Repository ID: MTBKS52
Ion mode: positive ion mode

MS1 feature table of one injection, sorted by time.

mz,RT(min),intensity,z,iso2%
155.006,2.63,3.4e1,-,-
111.023,2.63,2.5e1,-,-
115.976,2.63,8.1e0,-,-
112.967,2.64,5.1e0,-,-
157.026,2.65,7.7e0,-,-
102.095,2.66,2.2e1,-,-
201.018,2.66,1.8e1,-,-
201.013,2.66,1.4e1,-,-
139.965,2.66,1.1e1,-,-
217.107,2.67,9.1e0,-,-
158.010,2.68,9.5e0,-,-
155.009,2.70,3.5e1,-,-
149.956,2.70,7.1e0,-,-
128.957,2.71,3.9e1,-,-
221.127,2.71,2.9e1,-,-
185.953,2.71,8.4e0,-,-
143.966,2.71,7.1e0,-,-
110.022,2.71,7.1e0,-,-
236.951,2.74,7.0e0,-,-
107.069,2.74,6.1e0,-,-
115.969,2.75,9.4e0,-,-
102.095,2.76,2.4e1,-,-
186.964,2.76,1.9e1,-,-
155.004,2.77,2.8e1,-,-
111.988,2.77,1.2e1,-,-
115.969,2.77,9.4e0,-,-
184.985,2.78,5.2e0,-,-
156.985,2.78,5.1e0,-,-
111.024,2.79,1.9e1,-,-
110.025,2.80,7.1e0,-,-
140.990,2.80,5.1e0,-,-
155.008,2.82,3.9e1,-,-
130.973,2.82,3.2e1,-,-
100.512,2.82,1.0e1,-,-
169.994,2.82,4.1e0,-,-
139.970,2.83,1.1e1,-,-
236.950,2.85,6.1e0,-,-
203.147,2.86,4.1e1,-,-
233.160,2.86,4.1e1,-,-
234.160,2.86,5.1e0,-,-
185.989,2.87,1.6e1,-,-
117.963,2.88,4.2e0,-,-
107.073,2.88,3.0e0,-,-
100.513,2.90,1.0e1,-,-
112.022,2.90,9.9e0,-,-
169.986,2.90,7.1e0,-,-
319.146,2.93,3.8e1,-,-
112.965,2.93,6.5e0,-,-
143.970,2.93,8.1e0,-,-
107.077,2.93,5.7e0,-,-
127.966,2.93,5.1e0,-,-
149.962,2.96,8.1e0,-,-
159.967,2.96,7.1e0,-,-
139.029,2.96,5.1e0,-,-
182.988,2.97,1.5e1,-,-
130.071,2.98,4.2e1,-,-
185.994,2.99,1.7e1,-,-
128.961,2.99,3.2e1,-,-
115.967,3.00,1.3e1,-,-
102.096,3.02,2.5e1,-,-
236.947,3.04,4.1e0,-,-
111.986,3.04,1.1e1,-,-
130.974,3.05,3.5e1,-,-
111.023,3.05,2.2e1,-,-
155.008,3.07,2.9e1,-,-
275.893,3.08,5.1e0,-,-
145.935,3.10,1.0e1,-,-
229.165,3.10,2.9e1,-,-
406.064,3.12,1.8e1,-,-
241.907,3.12,6.1e0,-,-
195.924,3.13,6.1e0,-,-
112.968,3.13,6.1e0,-,-
111.026,3.15,2.4e1,-,-
128.959,3.15,3.6e1,-,-
186.968,3.15,2.2e1,-,-
201.017,3.15,1.5e1,-,-
145.932,3.15,6.1e0,-,-
169.988,3.16,7.1e0,-,-
146.069,3.20,1.3e1,-,-
112.023,3.20,1.1e1,-,-
115.969,3.22,1.2e1,-,-
107.075,3.22,7.1e0,-,-
142.972,3.24,1.2e1,-,-
121.123,3.24,4.1e0,-,-
222.019,3.25,4.1e0,-,-
102.096,3.26,2.6e1,-,-
237.135,3.26,2.0e1,-,-
145.931,3.26,7.4e0,-,-
117.934,3.27,4.1e0,-,-
143.961,3.31,7.1e0,-,-
158.007,3.32,1.0e1,-,-
100.515,3.32,7.1e0,-,-
107.074,3.33,7.1e0,-,-
100.509,3.34,6.1e0,-,-
156.970,3.35,5.1e0,-,-
110.024,3.36,1.2e1,-,-
111.991,3.37,1.3e1,-,-
581.152,3.37,1.3e1,-,-
145.090,3.37,6.1e0,-,-
300.212,3.38,4.1e0,-,-
